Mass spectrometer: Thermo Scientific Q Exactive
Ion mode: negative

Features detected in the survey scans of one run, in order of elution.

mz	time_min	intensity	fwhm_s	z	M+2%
288.122	2.00	3.0e5	8	2	-
200.986	2.00	1.1e5	17	-	-
289.130	2.01	3.4e5	8	2	-
295.111	2.01	2.9e5	10	2	-
479.320	2.01	2.5e5	11	1	-
484.305	2.01	2.0e5	11	-	-
239.997	2.01	1.9e5	19	-	-
337.205	2.01	1.2e5	10	-	-
279.163	2.01	1.1e5	11	-	-
505.335	2.01	1.1e5	11	1	-
309.174	2.03	4.1e5	10	1	-
315.127	2.03	2.5e5	7	2	-
281.626	2.03	1.4e5	6	-	-
215.997	2.03	1.3e5	17	-	-
172.991	2.04	7.7e5	17	1	4
481.299	2.04	3.9e5	9	-	-
281.059	2.04	3.8e5	6	2	-
301.130	2.04	2.7e5	11	-	-
353.200	2.04	2.3e5	10	1	-
303.127	2.04	1.7e5	10	-	-
168.989	2.04	1.6e5	10	-	-
267.109	2.04	1.5e5	6	-	-
212.979	2.05	1.6e5	8	-	-
280.040	2.06	1.2e5	6	-	-
482.302	2.06	1.2e5	9	-	-
397.226	2.06	1.1e5	8	-	-
297.153	2.07	8.3e5	9	1	-
483.169	2.07	5.3e5	17	-	-
326.187	2.07	4.7e5	8	-	-
316.135	2.07	3.4e5	9	2	-
250.145	2.07	2.8e5	11	-	-
310.135	2.07	1.3e5	9	-	-
309.127	2.07	2.2e5	11	2	-
308.621	2.07	1.4e5	8	-	-
456.274	2.07	1.1e5	10	1	-
296.621	2.08	1.8e5	8	-	-
296.119	2.10	5.5e5	7	-	-
535.283	2.10	4.6e5	6	1	-
308.119	2.10	3.8e5	7	-	-
249.149	2.10	1.9e5	8	-	-
484.172	2.10	1.4e5	16	-	-
299.630	2.10	1.2e5	6	2	-
489.277	2.10	6.6e5	7	1	6
283.110	2.10	3.3e5	6	1	-
547.282	2.10	2.2e5	7	-	-
246.075	2.10	1.3e5	6	2	-
315.137	2.10	1.2e5	6	-	-
300.637	2.11	8.6e5	5	2	-
297.127	2.11	3.9e5	16	2	-
653.301	2.11	3.5e5	5	1	11
323.124	2.11	1.5e5	7	2	-
201.023	2.11	1.4e5	15	-	-
339.044	2.11	1.2e5	11	-	-
324.132	2.11	2.1e5	7	2	-
307.158	2.12	1.9e5	6	-	-
316.117	2.12	1.4e5	10	-	-
291.614	2.12	8.0e5	6	2	-
840.490	2.12	5.7e5	6	-	-
321.174	2.12	2.3e5	7	1	-
497.294	2.12	1.6e5	7	1	-
285.614	2.13	6.0e5	6	2	-
843.512	2.13	2.9e5	6	1	-
230.013	2.13	1.8e5	12	-	-
815.486	2.13	1.5e5	6	1	-
297.243	2.13	1.4e5	6	-	-
315.196	2.13	1.1e5	6	-	-
247.083	2.14	1.4e5	6	-	-
223.134	2.14	3.1e5	8	1	-
317.212	2.14	1.2e5	6	-	-
287.619	2.14	1.1e5	5	-	-
224.997	2.16	1.6e5	14	-	-
269.212	2.16	1.2e5	6	-	-
280.612	2.16	4.3e5	6	2	-
495.278	2.16	2.1e5	6	1	-
243.992	2.16	1.4e5	18	-	-
434.238	2.16	1.3e5	5	1	-
290.083	2.17	1.9e5	6	2	-
257.176	2.17	1.8e5	5	1	-
268.997	2.17	1.7e5	11	-	-
432.221	2.18	8.6e5	5	1	-
303.109	2.18	3.5e5	6	2	-
217.017	2.18	2.6e5	11	-	-
183.175	2.18	1.1e5	5	-	-
551.268	2.18	1.3e5	7	1	-
259.969	2.18	1.1e5	15	-	-
281.619	2.19	1.2e5	5	2	-
203.002	2.20	3.0e5	16	-	-
497.167	2.20	1.6e5	5	1	-
293.612	2.20	1.4e5	10	-	-
451.273	2.20	1.4e5	5	-	-
248.080	2.21	8.8e5	5	2	-
307.627	2.21	2.1e5	8	2	-
209.118	2.21	1.4e5	6	-	-
239.129	2.22	2.3e5	12	1	-
304.117	2.22	1.3e5	10	2	-
241.072	2.22	1.2e5	6	2	-
321.220	2.23	6.2e5	7	1	-
513.288	2.24	1.4e5	12	1	-
299.259	2.26	1.5e5	6	1	-
301.627	2.26	1.9e5	6	-	-
269.131	2.26	1.4e5	8	-	-
221.083	2.26	1.3e5	5	-	-
271.228	2.28	2.1e5	5	-	-
246.007	2.29	7.6e5	16	1	-
430.332	2.29	6.1e5	5	1	-
817.501	2.29	5.1e5	6	1	-
793.501	2.29	4.3e5	6	1	-
308.635	2.29	2.5e5	8	-	-
516.307	2.29	2.4e5	6	-	-
440.317	2.29	2.0e5	5	1	-
428.317	2.29	1.5e5	5	-	-
473.164	2.29	1.4e5	7	1	-
313.239	2.29	1.3e5	5	-	-
291.160	2.29	1.2e5	4	-	-
450.301	2.29	1.1e5	5	1	-
593.228	2.29	3.3e5	8	-	-
426.301	2.29	2.3e5	5	1	-
137.024	2.30	1.5e5	6	-	-
416.317	2.30	2.7e5	5	1	-
300.619	2.30	2.0e5	15	-	-
797.532	2.30	1.5e5	7	1	-
515.304	2.31	7.8e5	10	-	-
772.518	2.31	3.7e5	7	-	-
795.517	2.31	3.3e5	6	1	-
402.301	2.31	3.0e5	5	1	-
394.332	2.31	2.6e5	5	1	-
171.012	2.31	1.5e5	5	-	-
414.304	2.31	1.1e5	4	-	-
277.144	2.32	3.7e5	6	1	-
339.217	2.32	2.2e5	5	1	-
348.141	2.32	2.0e5	5	-	-
225.113	2.32	1.7e5	9	-	-
312.133	2.32	1.5e5	4	-	-
693.582	2.32	1.1e5	3	-	-
367.358	2.33	6.1e5	5	-	-
745.501	2.33	5.1e5	5	1	-
392.317	2.33	3.8e5	5	-	-
382.332	2.33	3.4e5	4	1	-
743.486	2.33	3.1e5	5	1	-
360.200	2.33	2.6e5	4	1	-
263.130	2.33	2.3e5	6	-	-
773.532	2.33	2.2e5	5	1	-
465.267	2.33	1.9e5	4	-	-
767.486	2.33	1.7e5	5	1	-
370.278	2.33	1.6e5	5	1	-
354.346	2.33	1.5e5	5	-	-
255.212	2.33	1.3e5	4	-	-
316.632	2.33	1.3e5	2	-	-
283.243	2.33	7.8e5	3	1	-
368.316	2.33	3.9e5	5	1	-
423.220	2.33	2.7e5	5	1	-
169.087	2.33	1.8e5	8	-	-
379.358	2.33	1.4e5	4	-	-
338.314	2.34	3.7e5	4	-	-
359.296	2.34	1.7e5	4	1	-
355.166	2.34	1.4e5	3	-	-
325.217	2.34	3.7e5	9	-	-
351.326	2.34	3.4e5	5	1	-
325.311	2.34	2.9e5	7	1	-
273.185	2.34	2.2e5	4	-	-
195.139	2.34	1.1e5	11	-	-
353.342	2.35	5.8e5	5	-	-
459.344	2.35	1.2e5	9	-	-
361.311	2.35	1.2e5	3	-	-
303.059	2.36	9.0e5	5	-	-
269.139	2.36	5.5e5	7	-	-
747.517	2.36	4.0e5	6	1	-
335.295	2.36	3.9e5	5	1	-
363.210	2.36	3.7e5	5	-	-
250.027	2.36	2.0e5	6	-	-
368.361	2.36	1.9e5	4	-	-
350.175	2.36	1.6e5	3	-	-
354.301	2.36	1.5e5	2	-	-
150.056	2.36	1.4e5	5	-	-
255.992	2.36	1.3e5	2	-	-
276.138	2.36	1.3e5	3	-	-
299.286	2.36	1.1e5	2	-	-
327.046	2.36	8.4e5	5	1	-
357.279	2.36	8.1e5	5	1	-
333.279	2.36	6.5e5	5	1	-
657.487	2.36	6.2e5	3	1	-
296.606	2.36	5.8e5	9	2	-
468.120	2.36	2.6e5	4	-	-
306.242	2.36	2.6e5	4	-	-
659.503	2.36	2.2e5	3	1	-
669.582	2.36	1.5e5	2	-	-
285.596	2.36	1.4e5	4	-	-
453.231	2.36	1.4e5	5	-	-
162.982	2.36	1.2e5	6	-	-
661.518	2.36	1.2e5	1	-	-
637.283	2.36	1.1e5	8	-	-
236.105	2.36	1.1e5	3	-	-
608.475	2.37	8.4e5	3	-	-
322.184	2.37	8.3e5	6	1	-
635.503	2.37	3.9e5	2	1	-
296.613	2.37	3.1e5	8	-	-
345.243	2.37	2.9e5	7	-	-
629.457	2.37	2.8e5	3	1	-
215.015	2.37	1.9e5	26	-	-
130.944	2.37	1.4e5	2	-	-
